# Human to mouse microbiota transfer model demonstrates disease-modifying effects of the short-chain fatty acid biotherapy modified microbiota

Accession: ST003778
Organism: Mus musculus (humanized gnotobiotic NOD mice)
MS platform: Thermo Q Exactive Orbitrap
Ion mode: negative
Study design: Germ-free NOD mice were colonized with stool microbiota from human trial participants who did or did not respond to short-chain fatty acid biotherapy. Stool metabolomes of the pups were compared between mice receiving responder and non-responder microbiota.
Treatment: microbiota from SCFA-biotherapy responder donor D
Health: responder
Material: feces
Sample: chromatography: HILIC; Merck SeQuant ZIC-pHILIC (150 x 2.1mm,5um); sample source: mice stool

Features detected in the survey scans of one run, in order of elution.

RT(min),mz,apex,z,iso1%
8.55,243.0984,6.6e5,-,-
8.55,267.1237,5.5e5,-,-
8.55,276.0980,4.6e5,-,-
8.55,323.0979,4.5e5,-,-
8.55,184.0250,3.8e5,-,-
8.55,385.1422,3.3e5,-,-
8.55,253.0830,3.2e5,-,-
8.55,359.1455,3.2e5,-,-
8.55,382.1161,2.8e5,-,-
8.55,99.0086,2.6e5,-,-
8.56,257.0667,2.4e6,-,-
8.56,283.0641,2.2e6,2,29
8.56,190.0727,1.2e6,-,-
8.56,200.0646,1.1e6,1,20
8.56,371.1582,9.7e5,-,-
8.56,333.1089,3.9e5,-,-
8.56,216.0598,3.3e5,-,-
8.56,336.1080,3.1e5,-,-
8.56,183.0774,2.9e5,-,-
8.56,344.1823,2.8e5,-,-
8.56,465.1514,2.7e5,-,-
8.56,453.2310,2.6e5,-,-
8.58,248.1037,1.4e6,-,-
8.58,206.9967,1.2e6,-,-
8.58,114.0558,9.3e5,-,-
8.58,111.0088,7.3e5,-,-
8.58,317.1142,5.7e5,-,-
8.58,248.0783,5.0e5,-,-
8.58,126.9527,3.3e5,-,-
8.58,164.0715,3.1e5,-,-
8.58,353.1348,3.0e5,-,-
8.58,210.0407,2.8e5,-,-
8.58,367.1250,2.7e5,-,-
8.58,354.1189,2.7e5,-,-
8.58,308.0772,2.6e5,-,-
8.58,391.1173,2.6e5,-,-
8.59,221.0124,1.1e6,-,-
8.59,284.0900,7.5e5,-,-
8.59,374.1792,7.4e5,-,-
8.59,178.0508,5.9e5,-,-
